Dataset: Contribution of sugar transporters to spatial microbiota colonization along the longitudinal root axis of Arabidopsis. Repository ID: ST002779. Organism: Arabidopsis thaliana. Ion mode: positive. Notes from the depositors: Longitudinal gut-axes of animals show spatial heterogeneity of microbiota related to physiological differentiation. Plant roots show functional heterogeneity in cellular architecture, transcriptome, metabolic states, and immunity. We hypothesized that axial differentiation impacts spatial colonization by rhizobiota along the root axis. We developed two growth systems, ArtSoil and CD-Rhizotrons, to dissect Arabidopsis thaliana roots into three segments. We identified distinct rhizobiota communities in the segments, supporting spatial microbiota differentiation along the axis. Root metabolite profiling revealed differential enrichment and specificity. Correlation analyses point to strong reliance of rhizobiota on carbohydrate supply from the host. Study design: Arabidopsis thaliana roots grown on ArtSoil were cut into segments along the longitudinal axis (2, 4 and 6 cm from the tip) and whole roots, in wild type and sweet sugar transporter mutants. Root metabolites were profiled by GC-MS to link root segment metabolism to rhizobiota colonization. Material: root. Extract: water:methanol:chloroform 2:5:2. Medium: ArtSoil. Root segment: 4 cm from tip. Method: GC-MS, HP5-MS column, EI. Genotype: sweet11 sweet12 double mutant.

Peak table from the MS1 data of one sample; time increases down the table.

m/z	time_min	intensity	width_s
86.1	9.51	4.7e3	2
100.1	9.51	1.9e3	2
241.0	9.55	4.9e3	2
208.1	9.60	1.4e4	2
96.3	9.60	3.5e3	2
62.9	9.60	2.0e3	2
65.0	9.60	6.0e3	1
89.1	9.60	4.7e3	1
118.0	9.60	3.5e3	2
85.0	9.60	3.2e3	3
90.0	9.60	3.2e3	2
192.0	9.60	2.2e3	2
135.0	9.60	2.1e3	2
71.0	9.60	1.8e3	4
86.0	9.60	1.7e3	2
306.1	9.60	1.2e4	1
133.0	9.60	1.1e4	2
189.0	9.60	1.0e4	1
116.0	9.60	9.9e3	2
216.1	9.60	8.5e3	1
132.0	9.60	6.6e3	2
114.1	9.60	5.6e3	1
72.1	9.60	4.4e3	2
221.1	9.60	4.0e3	1
174.0	9.60	4.0e3	2
217.1	9.60	3.6e3	1
70.0	9.60	2.4e3	2
172.0	9.60	2.2e3	2
144.0	9.60	1.8e3	2
117.0	9.61	7.3e3	2
103.0	9.61	6.4e3	2
190.1	9.61	4.6e3	1
115.0	9.61	4.0e3	2
173.1	9.61	3.6e3	1
191.0	9.61	3.6e3	2
146.1	9.61	2.7e3	2
163.0	9.61	2.6e3	2
71.0	9.61	1.8e3	4
281.0	9.64	3.3e3	2
221.0	9.65	5.6e3	2
355.0	9.65	2.2e3	2
266.9	9.65	2.0e3	2
230.1	9.65	2.0e3	1
443.1	9.65	1.7e3	1
215.1	9.65	3.7e3	2
255.0	9.66	2.6e3	1
129.0	9.68	3.4e3	2
141.0	9.72	1.5e4	1
115.0	9.75	2.4e3	2
111.0	9.75	3.5e3	1
157.1	9.75	2.8e3	2
128.0	9.75	2.5e3	2
101.0	9.75	1.9e3	2
247.0	9.76	1.8e3	1
198.0	9.77	1.8e3	1
240.0	9.81	3.4e3	2
443.1	9.81	1.7e3	2
221.0	9.81	9.1e3	2
281.0	9.81	4.2e3	2
355.0	9.82	2.9e3	2
266.9	9.82	2.4e3	2
117.0	9.82	4.2e3	2
146.1	9.83	2.3e3	2
95.0	9.83	1.8e3	1
219.0	9.83	1.8e3	1
145.1	9.83	9.5e3	2
111.1	9.83	3.9e3	2
303.1	9.83	1.8e3	2
171.0	9.89	3.5e3	2
230.1	9.90	3.0e3	2
115.0	9.90	2.7e3	2
160.1	9.90	1.8e3	2
100.0	9.90	1.1e4	2
129.0	9.90	1.1e4	2
293.1	9.90	9.7e3	1
131.0	9.90	9.4e3	2
203.0	9.90	8.4e3	2
133.0	9.90	7.5e3	2
320.1	9.90	6.7e3	2
132.0	9.90	5.3e3	2
72.1	9.90	4.6e3	2
102.0	9.90	3.8e3	2
114.0	9.90	3.5e3	2
146.1	9.90	2.6e3	2
217.1	9.90	1.9e3	2
186.0	9.90	1.7e3	2
159.0	9.90	1.7e3	2
130.0	9.90	8.5e3	2
202.1	9.90	7.6e3	2
204.1	9.90	3.5e3	2
191.0	9.90	2.6e3	2
172.0	9.90	2.1e3	3
128.1	9.91	1.5e4	2
113.1	9.91	6.0e3	2
96.0	9.91	2.0e3	2
116.0	9.91	1.9e3	2
99.1	9.91	9.1e3	2
70.1	9.91	7.4e3	2
83.1	9.91	6.6e3	1
84.1	9.91	5.9e3	2
